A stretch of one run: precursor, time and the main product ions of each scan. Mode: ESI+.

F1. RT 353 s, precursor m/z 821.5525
"Product m/z","INTENSITY"
"389.426","4"
"437.505","5"
"440.011","5"
"470.074","5"
"526.913","4"
"537.396","100"
"538.400","41"
"539.394","15"
"541.421","7"
"679.723","5"

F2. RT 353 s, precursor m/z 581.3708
"Product m/z","INTENSITY"
"156.080","19"
"157.923","21"
"162.988","19"
"171.064","21"
"191.147","20"
"226.896","20"
"243.116","32"
"262.931","21"
"555.361","20"
"581.366","100"

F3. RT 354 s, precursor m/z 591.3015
"Product m/z","INTENSITY"
"107.137","7"
"274.998","7"
"280.991","7"
"307.142","100"
"308.147","23"
"309.153","11"
"311.191","6"
"312.931","7"
"363.655","7"
"591.299","6"

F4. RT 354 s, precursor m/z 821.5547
"Product m/z","INTENSITY"
"369.198","9"
"398.858","9"
"502.879","9"
"522.018","8"
"537.396","100"
"538.394","19"
"539.386","14"
"540.400","10"
"553.370","10"
"577.983","9"

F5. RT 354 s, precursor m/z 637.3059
"Product m/z","INTENSITY"
"163.018","17"
"238.963","21"
"261.079","19"
"307.146","44"
"308.141","27"
"351.219","22"
"353.147","100"
"395.130","19"
"465.790","18"
"635.468","28"

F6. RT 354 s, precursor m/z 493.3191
"Product m/z","INTENSITY"
"104.983","9"
"140.079","9"
"155.070","14"
"170.011","10"
"200.138","11"
"232.968","10"
"259.108","10"
"308.297","14"
"450.852","10"
"493.313","100"

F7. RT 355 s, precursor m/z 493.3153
"Product m/z","INTENSITY"
"112.048","14"
"171.062","15"
"176.112","15"
"182.995","14"
"271.150","12"
"333.216","13"
"356.855","13"
"381.187","12"
"478.657","15"
"493.311","100"

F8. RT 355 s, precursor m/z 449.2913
"Product m/z","INTENSITY"
"128.892","27"
"173.069","21"
"174.076","25"
"215.089","18"
"232.950","22"
"281.872","20"
"284.156","22"
"289.116","21"
"341.235","30"
"449.290","100"

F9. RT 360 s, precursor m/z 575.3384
"Product m/z","INTENSITY"
"149.028","10"
"193.056","16"
"202.100","11"
"235.172","18"
"270.099","10"
"278.192","13"
"299.161","100"
"300.165","38"
"317.173","13"
"321.143","10"

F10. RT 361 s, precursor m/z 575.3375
"Product m/z","INTENSITY"
"145.053","43"
"149.028","40"
"224.116","40"
"284.032","39"
"300.169","100"
"315.165","46"
"333.907","39"
"335.072","43"
"409.147","45"
"411.130","56"

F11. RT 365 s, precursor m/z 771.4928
"Product m/z","INTENSITY"
"199.090","16"
"276.111","16"
"437.314","17"
"519.220","19"
"590.849","19"
"621.051","18"
"627.910","17"
"685.437","18"
"686.371","17"
"771.491","100"

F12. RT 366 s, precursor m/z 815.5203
"Product m/z","INTENSITY"
"110.091","15"
"366.857","15"
"479.224","16"
"494.192","15"
"501.501","24"
"537.387","40"
"636.518","17"
"729.407","26"
"813.462","16"
"815.512","100"

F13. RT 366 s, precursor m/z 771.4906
"Product m/z","INTENSITY"
"155.067","9"
"230.115","9"
"255.937","9"
"287.153","10"
"289.123","9"
"419.237","9"
"442.930","10"
"473.165","9"
"575.179","11"
"771.490","100"

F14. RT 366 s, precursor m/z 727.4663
"Product m/z","INTENSITY"
"156.077","20"
"158.960","15"
"299.131","16"
"299.981","13"
"479.250","13"
"551.663","14"
"612.550","14"
"724.958","15"
"725.012","14"
"727.464","100"

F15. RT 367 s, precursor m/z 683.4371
"Product m/z","INTENSITY"
"141.054","15"
"169.089","18"
"337.196","15"
"383.125","14"
"435.223","15"
"440.232","16"
"499.289","16"
"557.277","14"
"597.316","24"
"683.430","100"

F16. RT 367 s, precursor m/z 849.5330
"Product m/z","INTENSITY"
"88.872","10"
"335.120","21"
"336.125","11"
"440.968","12"
"537.394","100"
"538.397","56"
"539.385","19"
"675.969","12"
"808.018","18"
"809.024","13"

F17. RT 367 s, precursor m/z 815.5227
"Product m/z","INTENSITY"
"301.147","27"
"335.123","16"
"392.883","17"
"537.394","100"
"538.391","61"
"539.394","17"
"539.409","26"
"628.035","16"
"720.426","16"
"815.515","28"

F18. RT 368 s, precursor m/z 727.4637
"Product m/z","INTENSITY"
"155.067","6"
"183.106","7"
"215.093","5"
"287.156","6"
"375.202","10"
"605.330","6"
"641.341","8"
"663.071","6"
"725.912","6"
"727.457","100"

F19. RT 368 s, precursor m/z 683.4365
"Product m/z","INTENSITY"
"97.918","6"
"157.965","6"
"259.121","7"
"331.174","11"
"357.664","8"
"406.175","7"
"596.903","7"
"597.319","14"
"597.370","7"
"683.430","100"

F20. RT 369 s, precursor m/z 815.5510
"Product m/z","INTENSITY"
"233.181","5"
"301.138","4"
"301.161","4"
"425.179","4"
"471.158","4"
"537.392","100"
"538.056","4"
"538.394","32"
"539.385","16"
"540.381","8"

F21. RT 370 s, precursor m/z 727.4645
"Product m/z","INTENSITY"
"147.997","20"
"149.052","16"
"212.139","23"
"275.202","21"
"340.316","18"
"371.170","17"
"447.149","20"
"451.355","18"
"685.422","25"
"727.454","100"

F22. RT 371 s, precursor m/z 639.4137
"Product m/z","INTENSITY"
"131.118","4"
"193.015","4"
"375.190","5"
"381.133","4"
"419.225","5"
"534.151","4"
"553.300","5"
"553.345","6"
"637.179","4"
"639.405","100"

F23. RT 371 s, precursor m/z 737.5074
"Product m/z","INTENSITY"
"119.052","24"
"161.095","22"
"242.896","24"
"301.102","24"
"301.144","24"
"363.256","24"
"366.812","22"
"372.855","31"
"721.392","23"
"737.500","100"

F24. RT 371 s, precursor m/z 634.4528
"Product m/z","INTENSITY"
"99.995","84"
"132.989","82"
"133.080","80"
"133.097","78"
"253.012","89"
"258.864","100"
"300.253","100"
"340.254","84"
"344.884","95"
"553.276","89"

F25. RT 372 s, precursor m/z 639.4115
"Product m/z","INTENSITY"
"142.060","13"
"157.081","14"
"259.124","11"
"303.143","12"
"338.183","11"
"375.200","13"
"390.216","12"
"443.126","11"
"554.317","11"
"639.407","100"

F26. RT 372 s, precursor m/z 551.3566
"Product m/z","INTENSITY"
"104.985","6"
"127.033","10"
"156.078","7"
"199.093","6"
"215.088","7"
"303.139","8"
"425.213","9"
"465.244","8"
"466.255","7"
"551.353","100"

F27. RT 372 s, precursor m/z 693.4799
"Product m/z","INTENSITY"
"70.079","10"
"200.065","9"
"250.250","9"
"288.920","10"
"444.825","9"
"457.801","9"
"485.040","9"
"518.336","9"
"628.498","9"
"693.474","100"

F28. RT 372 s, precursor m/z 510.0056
"Product m/z","INTENSITY"
"112.048","23"
"127.036","25"
"185.106","25"
"243.116","21"
"267.182","21"
"313.199","23"
"421.215","22"
"435.243","28"
"507.334","100"
"508.330","39"

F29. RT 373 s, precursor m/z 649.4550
"Product m/z","INTENSITY"
"135.007","4"
"234.980","4"
"481.266","4"
"512.305","4"
"514.189","4"
"550.041","4"
"552.153","5"
"626.693","5"
"632.547","5"
"649.449","100"

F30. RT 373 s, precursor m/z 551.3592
"Product m/z","INTENSITY"
"115.962","7"
"127.037","7"
"186.085","7"
"188.064","7"
"199.091","6"
"215.089","7"
"288.156","6"
"465.245","10"
"479.269","6"
"551.354","100"

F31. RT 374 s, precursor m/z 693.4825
"Product m/z","INTENSITY"
"262.896","67"
"265.237","72"
"279.112","74"
"282.960","80"
"301.134","67"
"301.244","72"
"419.178","70"
"420.179","70"
"498.004","91"
"693.478","100"

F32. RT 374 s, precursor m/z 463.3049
"Product m/z","INTENSITY"
"127.041","13"
"129.985","15"
"173.121","12"
"229.042","12"
"240.150","12"
"243.126","16"
"285.180","14"
"292.197","14"
"370.914","12"
"463.304","100"

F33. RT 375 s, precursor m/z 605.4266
"Product m/z","INTENSITY"
"132.038","5"
"294.232","6"
"313.227","5"
"315.192","14"
"379.139","5"
"399.857","5"
"400.072","6"
"437.227","6"
"563.416","8"
"605.421","100"

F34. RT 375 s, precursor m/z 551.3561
"Product m/z","INTENSITY"
"95.009","10"
"157.079","11"
"216.949","10"
"271.143","10"
"286.863","13"
"354.326","10"
"397.830","11"
"425.221","12"
"493.272","11"
"551.356","100"

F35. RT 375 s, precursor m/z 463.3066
"Product m/z","INTENSITY"
"111.038","15"
"148.986","10"
"156.080","11"
"199.090","17"
"244.126","11"
"264.813","10"
"265.027","10"
"275.120","10"
"379.193","11"
"463.303","100"

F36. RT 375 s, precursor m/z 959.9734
"Product m/z","INTENSITY"
"129.990","45"
"309.144","39"
"390.374","61"
"444.842","49"
"454.477","62"
"537.390","100"
"548.461","41"
"580.998","48"
"685.451","59"
"728.005","42"

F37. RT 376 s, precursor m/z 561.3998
"Product m/z","INTENSITY"
"194.966","6"
"274.991","4"
"287.194","4"
"350.895","4"
"364.076","5"
"393.199","5"
"394.213","4"
"502.170","4"
"524.956","4"
"561.395","100"

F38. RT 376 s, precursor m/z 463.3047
"Product m/z","INTENSITY"
"58.895","11"
"128.046","9"
"133.060","10"
"144.967","9"
"154.092","9"
"180.992","9"
"231.167","9"
"286.840","9"
"378.194","11"
"463.304","100"

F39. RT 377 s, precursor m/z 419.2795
"Product m/z","INTENSITY"
"236.077","16"
"244.163","13"
"267.957","13"
"287.116","17"
"316.204","13"
"330.132","13"
"332.207","17"
"362.207","17"
"365.186","16"
"419.275","100"

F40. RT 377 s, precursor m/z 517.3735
"Product m/z","INTENSITY"
"89.007","5"
"105.002","5"
"115.021","8"
"143.017","4"
"161.019","6"
"319.959","5"
"361.423","5"
"444.217","5"
"487.318","4"
"517.370","100"

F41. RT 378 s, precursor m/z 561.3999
"Product m/z","INTENSITY"
"101.060","25"
"144.079","25"
"278.896","28"
"293.154","24"
"362.025","37"
"368.453","26"
"387.250","35"
"456.189","30"
"522.396","27"
"561.398","100"

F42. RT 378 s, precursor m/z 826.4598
"Product m/z","INTENSITY"
"103.964","18"
"214.957","15"
"353.174","21"
"354.178","18"
"409.993","15"
"485.124","18"
"537.388","49"
"558.332","44"
"604.733","18"
"826.450","100"

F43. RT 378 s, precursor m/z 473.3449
"Product m/z","INTENSITY"
"220.931","74"
"244.027","88"
"247.988","71"
"347.254","74"
"356.325","84"
"370.844","72"
"407.671","76"
"415.906","100"
"432.930","79"
"438.447","71"

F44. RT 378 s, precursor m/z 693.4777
"Product m/z","INTENSITY"
"100.070","16"
"184.887","14"
"264.933","15"
"307.006","15"
"360.198","17"
"373.194","16"
"537.377","16"
"591.377","19"
"691.077","18"
"693.473","100"

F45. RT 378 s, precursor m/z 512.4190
"Product m/z","INTENSITY"
"115.021","26"
"133.044","30"
"133.085","23"
"143.017","100"
"161.019","20"
"226.060","26"
"327.231","20"
"370.251","21"
"381.059","20"
"510.302","21"

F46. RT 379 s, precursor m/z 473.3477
"Product m/z","INTENSITY"
"100.074","7"
"103.008","8"
"123.110","8"
"164.069","8"
"182.946","7"
"219.006","7"
"250.117","7"
"367.208","8"
"432.801","7"
"473.344","100"

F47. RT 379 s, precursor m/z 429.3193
"Product m/z","INTENSITY"
"119.087","20"
"129.956","22"
"136.970","22"
"177.183","23"
"215.097","22"
"235.008","24"
"254.302","24"
"289.790","24"
"312.301","20"
"429.318","100"

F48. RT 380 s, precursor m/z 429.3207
"Product m/z","INTENSITY"
"93.085","10"
"115.034","11"
"121.971","13"
"149.130","11"
"202.115","23"
"203.946","10"
"252.901","14"
"259.210","11"
"369.779","10"
"429.319","100"

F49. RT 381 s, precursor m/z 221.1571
"Product m/z","INTENSITY"
"95.083","36"
"105.069","100"
"106.071","38"
"107.045","38"
"107.086","64"
"109.101","59"
"121.063","59"
"133.099","64"
"137.104","51"
"157.068","37"

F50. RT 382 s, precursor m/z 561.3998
"Product m/z","INTENSITY"
"177.101","85"
"215.092","98"
"261.227","100"
"281.084","73"
"310.212","71"
"349.889","71"
"353.004","69"
"410.864","80"
"418.870","91"
"471.352","93"

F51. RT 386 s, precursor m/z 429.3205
"Product m/z","INTENSITY"
"60.885","22"
"93.073","19"
"99.045","24"
"120.975","21"
"146.866","19"
"149.127","21"
"170.097","21"
"253.155","18"
"264.165","18"
"429.318","100"

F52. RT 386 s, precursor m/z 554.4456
"Product m/z","INTENSITY"
"102.096","26"
"115.034","22"
"123.118","41"
"124.124","21"
"199.106","21"
"283.256","23"
"300.281","23"
"331.387","24"
"340.317","100"
"341.329","57"

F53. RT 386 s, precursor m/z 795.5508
"Product m/z","INTENSITY"
"213.993","58"
"240.918","68"
"265.960","58"
"393.131","53"
"471.197","59"
"537.392","100"
"615.819","55"
"641.060","58"
"722.810","65"
"738.919","57"

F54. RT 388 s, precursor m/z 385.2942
"Product m/z","INTENSITY"
"123.123","27"
"154.065","23"
"155.980","27"
"247.039","25"
"278.850","23"
"296.866","23"
"309.186","23"
"343.208","22"
"382.443","24"
"385.289","100"

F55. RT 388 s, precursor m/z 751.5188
"Product m/z","INTENSITY"
"309.200","7"
"422.507","7"
"451.664","7"
"487.054","7"
"515.251","8"
"545.100","7"
"676.960","9"
"711.388","7"
"716.462","7"
"751.514","100"

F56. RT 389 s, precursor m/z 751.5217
"Product m/z","INTENSITY"
"217.122","18"
"227.208","19"
"326.266","20"
"353.165","21"
"357.321","22"
"364.068","19"
"377.969","18"
"520.863","19"
"546.439","18"
"751.518","100"

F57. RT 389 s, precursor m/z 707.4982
"Product m/z","INTENSITY"
"90.982","4"
"243.107","5"
"243.946","4"
"274.938","4"
"278.926","4"
"394.351","4"
"439.961","4"
"474.174","4"
"525.281","5"
"707.492","100"

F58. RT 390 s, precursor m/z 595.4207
"Product m/z","INTENSITY"
"110.985","12"
"144.076","11"
"259.089","11"
"273.268","12"
"283.177","11"
"309.203","100"
"310.212","16"
"321.188","11"
"331.094","11"
"385.153","11"

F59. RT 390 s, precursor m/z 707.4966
"Product m/z","INTENSITY"
"259.121","5"
"291.243","5"
"347.925","5"
"361.188","5"
"440.854","5"
"442.490","6"
"483.424","6"
"537.390","5"
"575.918","6"
"707.489","100"

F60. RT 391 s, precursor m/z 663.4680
"Product m/z","INTENSITY"
"304.351","2"
"345.154","2"
"362.104","2"
"377.172","2"
"439.200","6"
"481.244","3"
"511.161","2"
"551.341","4"
"661.198","2"
"663.465","100"

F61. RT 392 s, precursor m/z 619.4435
"Product m/z","INTENSITY"
"221.191","6"
"223.994","6"
"278.212","6"
"305.254","6"
"312.270","7"
"385.163","6"
"404.967","6"
"588.168","7"
"617.420","6"
"619.436","100"

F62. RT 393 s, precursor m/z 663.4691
"Product m/z","INTENSITY"
"121.098","16"
"153.002","16"
"345.136","16"
"377.254","16"
"383.137","17"
"392.004","16"
"440.212","19"
"520.315","17"
"554.331","15"
"663.460","100"

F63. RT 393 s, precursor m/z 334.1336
"Product m/z","INTENSITY"
"131.070","27"
"133.099","27"
"147.086","31"
"168.001","27"
"196.076","31"
"197.086","41"
"238.096","82"
"266.127","100"
"281.154","27"
"290.104","31"

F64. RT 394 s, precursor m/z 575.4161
"Product m/z","INTENSITY"
"133.007","2"
"158.970","2"
"307.243","2"
"313.185","2"
"341.261","2"
"393.205","2"
"409.151","2"
"527.924","2"
"573.199","2"
"575.411","100"

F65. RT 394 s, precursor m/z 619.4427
"Product m/z","INTENSITY"
"230.883","16"
"240.961","18"
"242.971","15"
"260.073","16"
"338.860","15"
"362.206","14"
"408.966","13"
"453.082","13"
"498.115","15"
"619.442","100"

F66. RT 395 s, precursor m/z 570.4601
"Product m/z","INTENSITY"
"48.047","67"
"57.979","83"
"97.049","76"
"157.099","68"
"177.109","87"
"221.138","79"
"227.989","75"
"241.178","76"
"293.236","68"
"309.212","100"

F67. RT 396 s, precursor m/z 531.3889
"Product m/z","INTENSITY"
"97.100","4"
"184.133","3"
"247.941","3"
"273.232","3"
"320.921","3"
"349.184","11"
"385.173","5"
"405.015","3"
"513.333","3"
"531.386","100"

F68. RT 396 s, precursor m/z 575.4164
"Product m/z","INTENSITY"
"97.096","10"
"119.959","9"
"207.180","8"
"240.949","8"
"354.974","11"
"361.771","10"
"362.191","8"
"384.943","8"
"573.425","8"
"575.410","100"

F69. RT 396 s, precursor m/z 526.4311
"Product m/z","INTENSITY"
"133.087","80"
"149.079","61"
"174.123","68"
"189.163","84"
"267.130","80"
"284.179","88"
"321.934","62"
"379.135","93"
"401.259","68"
"524.527","100"

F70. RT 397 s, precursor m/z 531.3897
"Product m/z","INTENSITY"
"138.058","4"
"143.016","5"
"144.017","4"
"179.061","6"
"219.177","5"
"250.114","5"
"349.186","5"
"433.937","4"
"476.731","5"
"531.385","100"

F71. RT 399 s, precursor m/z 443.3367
"Product m/z","INTENSITY"
"158.095","4"
"224.975","4"
"227.115","4"
"245.206","5"
"261.133","4"
"289.871","5"
"297.195","4"
"307.180","4"
"355.214","4"
"443.332","100"

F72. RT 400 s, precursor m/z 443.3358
"Product m/z","INTENSITY"
"111.081","9"
"120.079","10"
"147.114","9"
"167.061","9"
"198.086","11"
"226.004","9"
"234.962","11"
"387.105","10"
"387.187","8"
"443.335","100"

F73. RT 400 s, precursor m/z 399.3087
"Product m/z","INTENSITY"
"103.956","12"
"127.079","11"
"136.108","15"
"187.113","11"
"191.863","13"
"306.009","12"
"329.225","11"
"337.960","17"
"359.205","12"
"399.307","100"

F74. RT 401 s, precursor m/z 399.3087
"Product m/z","INTENSITY"
"109.099","20"
"122.072","14"
"127.985","19"
"191.172","17"
"229.919","16"
"244.024","17"
"305.227","17"
"326.241","13"
"373.232","14"
"399.308","100"

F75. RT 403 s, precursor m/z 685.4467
"Product m/z","INTENSITY"
"147.852","25"
"168.882","25"
"174.118","30"
"233.172","27"
"267.004","25"
"311.293","32"
"491.064","26"
"496.278","29"
"537.384","49"
"685.437","100"

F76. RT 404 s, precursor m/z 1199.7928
"Product m/z","INTENSITY"
"342.667","17"
"430.829","15"
"446.396","16"
"495.272","15"
"497.280","16"
"537.391","100"
"538.398","22"
"687.758","18"
"764.864","20"
"1199.799","31"

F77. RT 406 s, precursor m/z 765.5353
"Product m/z","INTENSITY"
"89.004","9"
"220.174","7"
"251.145","10"
"252.133","8"
"252.876","8"
"407.394","8"
"537.396","18"
"684.385","9"
"720.345","8"
"765.529","100"

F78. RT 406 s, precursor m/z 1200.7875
"Product m/z","INTENSITY"
"187.148","19"
"353.801","21"
"374.968","17"
"415.038","15"
"514.221","20"
"537.389","100"
"539.388","32"
"685.430","23"
"751.961","16"
"1197.771","18"

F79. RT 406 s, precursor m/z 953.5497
"Product m/z","INTENSITY"
"107.055","30"
"205.122","34"
"511.899","25"
"537.395","49"
"538.401","42"
"563.221","100"
"564.220","24"
"620.290","28"
"675.362","39"
"676.349","27"

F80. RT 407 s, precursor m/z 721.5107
"Product m/z","INTENSITY"
"107.961","5"
"177.114","5"
"185.887","6"
"291.042","7"
"399.284","5"
"416.312","6"
"500.303","5"
"582.957","5"
"685.436","5"
"721.503","100"

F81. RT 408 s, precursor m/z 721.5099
"Product m/z","INTENSITY"
"149.086","7"
"158.970","7"
"187.072","7"
"208.166","8"
"215.962","7"
"310.310","7"
"614.596","8"
"647.390","7"
"719.468","7"
"721.506","100"

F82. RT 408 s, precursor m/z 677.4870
"Product m/z","INTENSITY"
"172.120","100"
"176.878","95"
"211.760","79"
"278.823","93"
"300.809","95"
"449.261","81"
"489.227","84"
"567.355","90"
"604.517","75"
"638.659","79"

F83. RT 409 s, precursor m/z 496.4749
"Product m/z","INTENSITY"
"66.088","26"
"102.089","49"
"121.080","25"
"277.141","27"
"301.891","24"
"339.323","100"
"358.364","31"
"396.386","38"
"493.298","34"
"496.480","44"

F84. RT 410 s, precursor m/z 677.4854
"Product m/z","INTENSITY"
"138.946","5"
"155.067","5"
"391.286","5"
"425.820","5"
"453.230","5"
"537.417","5"
"545.248","5"
"569.403","5"
"589.428","5"
"677.476","100"

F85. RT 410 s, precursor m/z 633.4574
"Product m/z","INTENSITY"
"128.959","6"
"177.106","5"
"214.969","6"
"303.795","6"
"347.228","5"
"394.660","5"
"438.242","5"
"539.390","6"
"631.536","7"
"633.453","100"

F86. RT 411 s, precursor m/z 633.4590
"Product m/z","INTENSITY"
"228.037","4"
"233.074","4"
"255.271","4"
"309.014","4"
"432.747","4"
"436.274","4"
"609.140","4"
"619.207","5"
"628.973","4"
"633.450","100"

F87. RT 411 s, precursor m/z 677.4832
"Product m/z","INTENSITY"
"115.070","22"
"190.029","19"
"337.981","22"
"408.145","20"
"481.252","22"
"580.753","20"
"602.307","22"
"619.386","21"
"672.916","23"
"677.483","100"

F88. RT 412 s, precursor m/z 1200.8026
"Product m/z","INTENSITY"
"259.165","15"
"269.880","16"
"408.338","18"
"537.391","100"
"537.464","14"
"538.388","36"
"539.395","21"
"685.425","15"
"704.409","14"
"1200.791","48"

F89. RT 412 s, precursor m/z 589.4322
"Product m/z","INTENSITY"
"170.208","4"
"202.103","4"
"247.208","4"
"393.213","10"
"393.455","4"
"401.777","4"
"417.747","4"
"505.229","4"
"576.936","4"
"589.426","100"

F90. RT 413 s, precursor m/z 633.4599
"Product m/z","INTENSITY"
"184.895","13"
"233.010","12"
"242.856","14"
"242.958","11"
"364.847","11"
"415.954","13"
"428.386","11"
"443.181","13"
"473.273","14"
"633.452","100"

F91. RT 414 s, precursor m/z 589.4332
"Product m/z","INTENSITY"
"93.069","76"
"122.092","69"
"180.021","73"
"320.126","74"
"327.126","85"
"393.222","74"
"488.333","73"
"505.861","100"
"561.702","82"
"585.891","79"

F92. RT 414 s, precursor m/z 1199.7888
"Product m/z","INTENSITY"
"134.998","18"
"173.189","17"
"259.162","17"
"537.394","100"
"538.397","50"
"539.391","26"
"685.452","19"
"898.779","21"
"1019.000","17"
"1197.769","29"

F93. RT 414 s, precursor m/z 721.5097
"Product m/z","INTENSITY"
"107.967","26"
"223.143","26"
"385.181","27"
"422.143","28"
"626.285","31"
"646.347","26"
"661.355","26"
"662.645","33"
"685.429","31"
"721.503","100"

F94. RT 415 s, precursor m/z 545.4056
"Product m/z","INTENSITY"
"105.071","8"
"165.055","9"
"173.095","8"
"175.927","7"
"215.170","8"
"223.125","9"
"379.282","7"
"465.185","9"
"517.173","7"
"545.399","100"

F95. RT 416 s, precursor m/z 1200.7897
"Product m/z","INTENSITY"
"204.134","32"
"219.177","39"
"395.190","30"
"507.012","30"
"537.388","100"
"538.392","57"
"539.385","33"
"685.446","46"
"1198.803","32"
"1200.793","55"

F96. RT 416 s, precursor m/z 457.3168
"Product m/z","INTENSITY"
"161.024","85"
"172.112","88"
"198.941","79"
"221.108","77"
"261.127","79"
"291.072","85"
"302.164","90"
"338.172","77"
"411.308","98"
"439.197","100"

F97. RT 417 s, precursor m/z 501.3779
"Product m/z","INTENSITY"
"54.012","6"
"160.129","7"
"199.781","8"
"218.941","7"
"268.290","7"
"277.127","8"
"305.156","9"
"310.086","8"
"498.515","7"
"501.376","100"

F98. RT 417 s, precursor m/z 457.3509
"Product m/z","INTENSITY"
"173.098","11"
"184.900","10"
"249.124","13"
"256.070","11"
"261.130","10"
"341.025","11"
"419.310","13"
"438.417","9"
"440.253","10"
"457.347","100"

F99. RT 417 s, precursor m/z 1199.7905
"Product m/z","INTENSITY"
"273.189","18"
"361.180","15"
"368.052","14"
"535.247","16"
"537.389","100"
"538.395","68"
"570.819","14"
"609.249","19"
"685.424","18"
"1197.746","15"

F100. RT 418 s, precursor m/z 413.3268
"Product m/z","INTENSITY"
"183.016","92"
"209.097","78"
"217.859","88"
"297.370","77"
"301.144","86"
"308.227","75"
"340.177","90"
"371.220","78"
"383.292","100"
"397.373","86"

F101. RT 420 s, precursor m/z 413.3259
"Product m/z","INTENSITY"
"145.103","15"
"147.095","14"
"183.962","14"
"196.221","19"
"198.085","14"
"342.213","14"
"382.171","19"
"395.787","13"
"396.314","15"
"413.323","100"

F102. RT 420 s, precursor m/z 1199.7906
"Product m/z","INTENSITY"
"226.950","43"
"259.169","30"
"323.178","31"
"537.387","100"
"538.390","57"
"539.391","43"
"540.381","41"
"921.565","33"
"1197.772","46"
"1199.773","60"

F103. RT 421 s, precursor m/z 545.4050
"Product m/z","INTENSITY"
"104.061","13"
"119.085","12"
"184.052","10"
"190.163","9"
"191.183","11"
"314.186","12"
"352.967","10"
"398.274","9"
"537.713","10"
"545.397","100"

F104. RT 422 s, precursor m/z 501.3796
"Product m/z","INTENSITY"
"179.181","98"
"181.056","90"
"230.176","85"
"239.046","88"
"338.677","90"
"352.750","100"
"365.323","96"
"444.854","96"
"457.346","85"
"499.494","96"

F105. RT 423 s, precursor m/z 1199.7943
"Product m/z","INTENSITY"
"219.180","16"
"233.120","16"
"260.178","22"
"537.394","100"
"537.460","15"
"537.981","15"
"538.397","32"
"539.395","34"
"552.032","19"
"1196.733","20"

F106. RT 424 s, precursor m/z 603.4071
"Product m/z","INTENSITY"
"222.897","13"
"230.191","16"
"311.247","13"
"528.820","15"
"538.392","14"
"539.390","13"
"558.419","14"
"601.431","15"
"601.721","14"
"603.406","100"

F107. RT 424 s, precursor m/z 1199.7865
"Product m/z","INTENSITY"
"289.048","15"
"381.358","13"
"497.267","13"
"537.390","100"
"538.402","49"
"539.397","13"
"566.098","13"
"685.445","23"
"686.428","17"
"1197.768","14"

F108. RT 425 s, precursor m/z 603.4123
"Product m/z","INTENSITY"
"105.073","30"
"140.133","27"
"175.033","26"
"192.940","25"
"388.779","25"
"441.227","25"
"519.329","26"
"537.418","26"
"538.406","26"
"603.409","100"

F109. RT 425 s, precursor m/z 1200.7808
"Product m/z","INTENSITY"
"351.917","28"
"447.221","21"
"536.777","21"
"537.393","100"
"538.383","56"
"538.408","81"
"686.438","27"
"1197.753","46"
"1198.772","32"
"1200.772","82"

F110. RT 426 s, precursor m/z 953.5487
"Product m/z","INTENSITY"
"164.112","50"
"218.206","41"
"319.148","42"
"346.780","41"
"470.079","56"
"537.401","45"
"563.224","100"
"619.292","91"
"675.345","43"
"731.415","51"

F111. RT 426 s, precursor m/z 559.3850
"Product m/z","INTENSITY"
"184.892","24"
"197.071","22"
"271.202","21"
"312.062","21"
"431.234","21"
"477.422","24"
"479.450","20"
"557.282","24"
"557.479","24"
"559.378","100"

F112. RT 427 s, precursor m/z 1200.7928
"Product m/z","INTENSITY"
"370.339","25"
"537.395","100"
"538.397","66"
"539.392","29"
"685.402","36"
"685.445","33"
"723.490","28"
"1197.743","28"
"1198.718","27"
"1200.787","47"

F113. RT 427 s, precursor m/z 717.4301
"Product m/z","INTENSITY"
"121.061","35"
"137.094","34"
"151.112","36"
"241.085","37"
"326.374","46"
"370.722","38"
"413.272","43"
"441.227","43"
"497.270","100"
"498.284","50"

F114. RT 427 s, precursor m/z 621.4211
"Product m/z","INTENSITY"
"115.958","28"
"184.888","31"
"191.081","32"
"242.989","33"
"296.078","29"
"309.217","27"
"336.093","28"
"531.620","27"
"577.529","34"
"621.422","100"

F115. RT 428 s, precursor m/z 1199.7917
"Product m/z","INTENSITY"
"219.176","30"
"455.793","23"
"537.160","24"
"537.389","100"
"538.391","25"
"685.416","31"
"818.129","21"
"907.386","22"
"1197.758","50"
"1199.793","39"

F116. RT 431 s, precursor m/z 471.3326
"Product m/z","INTENSITY"
"59.965","87"
"99.865","85"
"135.120","85"
"159.111","96"
"198.125","100"
"265.727","84"
"281.138","87"
"284.780","87"
"300.160","84"
"369.347","91"

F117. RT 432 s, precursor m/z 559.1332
"Product m/z","INTENSITY"
"122.063","69"
"145.098","58"
"163.153","57"
"200.136","69"
"288.139","54"
"351.297","56"
"386.444","56"
"421.739","62"
"476.756","100"
"523.975","68"

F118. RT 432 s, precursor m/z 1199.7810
"Product m/z","INTENSITY"
"181.209","22"
"219.170","17"
"446.805","17"
"537.393","100"
"538.397","20"
"540.371","18"
"563.454","18"
"685.438","26"
"1197.746","26"
"1199.768","81"

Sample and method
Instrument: maXis
Sample: extract: methanol; dose: 10 µM; run type: standard
Title: NIH Pharmacologically Active Library
